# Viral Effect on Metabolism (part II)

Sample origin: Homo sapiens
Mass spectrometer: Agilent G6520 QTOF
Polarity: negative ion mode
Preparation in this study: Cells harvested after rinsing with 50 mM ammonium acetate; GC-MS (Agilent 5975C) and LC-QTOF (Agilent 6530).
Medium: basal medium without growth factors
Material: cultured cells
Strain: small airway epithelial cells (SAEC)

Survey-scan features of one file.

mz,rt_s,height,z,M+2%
582.369,1952,1.2e3,-,-
178.047,1953,1.4e3,-,-
285.262,1953,1.4e3,-,-
250.032,1953,1.3e3,-,-
462.278,1954,1.3e3,-,-
487.281,1954,1.2e3,-,-
345.001,1956,1.9e3,-,-
459.304,1956,1.5e3,-,-
210.923,1956,1.2e3,-,-
489.297,1956,1.2e3,-,-
449.283,1957,1.5e3,-,-
582.364,1957,1.4e3,-,-
439.112,1957,1.2e3,-,-
255.026,1958,2.0e3,-,-
287.102,1958,1.9e3,-,-
366.110,1958,1.3e3,-,-
434.290,1959,1.8e3,-,-
277.056,1959,1.6e3,-,-
390.249,1959,1.5e3,-,-
474.279,1961,1.3e3,-,-
137.030,1961,1.1e3,-,-
377.193,1962,1.4e3,-,-
291.104,1964,2.4e3,-,-
461.287,1964,2.2e3,-,-
446.268,1964,1.3e3,-,-
263.104,1965,2.2e3,-,-
254.076,1965,1.9e3,-,-
404.234,1966,1.4e3,-,-
434.285,1967,1.6e3,-,-
292.889,1967,1.3e3,-,-
352.093,1968,1.6e3,-,-
156.949,1969,1.4e3,-,-
194.940,1971,1.7e3,-,-
592.332,1972,1.2e3,-,-
119.138,1973,1.3e3,-,-
418.250,1974,1.9e3,-,-
145.033,1974,1.5e3,-,-
463.282,1974,1.3e3,-,-
285.261,1974,1.2e3,-,-
315.252,1975,1.4e3,-,-
250.032,1976,1.3e3,-,-
234.049,1977,1.7e3,-,-
361.189,1977,1.6e3,-,-
339.200,1977,1.2e3,-,-
117.001,1978,1.4e3,-,-
289.118,1978,1.3e3,-,-
186.975,1979,1.8e3,-,-
462.278,1979,1.2e3,-,-
297.028,1980,1.2e3,-,-
461.291,1982,1.9e3,-,-
443.088,1982,1.6e3,-,-
446.272,1982,1.5e3,-,-
448.263,1983,2.1e3,-,-
449.284,1983,1.6e3,-,-
391.088,1983,1.2e3,-,-
156.948,1984,1.4e3,-,-
194.986,1985,1.7e3,-,-
463.289,1985,1.3e3,-,-
474.280,1985,1.2e3,-,-
372.113,1987,1.5e3,-,-
297.153,1987,1.3e3,-,-
276.049,1988,1.6e3,-,-
361.192,1989,1.5e3,-,-
473.285,1990,1.6e3,-,-
369.101,1991,1.9e3,-,-
178.046,1991,1.4e3,-,-
423.095,1992,1.3e3,1,-
178.986,1993,1.2e3,-,-
210.922,1994,1.2e3,-,-
352.087,1995,1.8e3,-,-
435.275,1996,1.2e3,-,-
347.085,1996,1.2e3,-,-
345.004,1997,1.7e3,-,-
261.126,1999,1.6e3,-,-
361.190,1999,1.6e3,-,-
444.973,2000,1.6e3,-,-
307.013,2001,2.2e3,-,-
694.952,2001,1.8e3,-,-
390.249,2001,1.3e3,-,-
489.297,2001,1.2e3,-,-
258.922,2002,1.6e3,-,-
446.274,2002,1.2e3,-,-
391.239,2003,1.3e3,-,-
135.972,2004,1.7e3,-,-
377.188,2005,1.5e3,-,-
304.169,2007,1.4e3,-,-
326.022,2007,1.3e3,-,-
194.986,2009,1.6e3,-,-
250.033,2009,1.3e3,-,-
178.044,2009,1.3e3,-,-
474.273,2010,1.1e3,-,-
254.075,2012,1.7e3,-,-
248.052,2013,2.4e3,-,-
287.101,2013,1.8e3,-,-
208.935,2013,1.8e3,-,-
366.107,2014,1.3e3,-,-
292.891,2014,1.2e3,-,-
446.269,2015,1.2e3,-,-
474.279,2015,1.1e3,-,-
263.101,2016,2.3e3,-,-
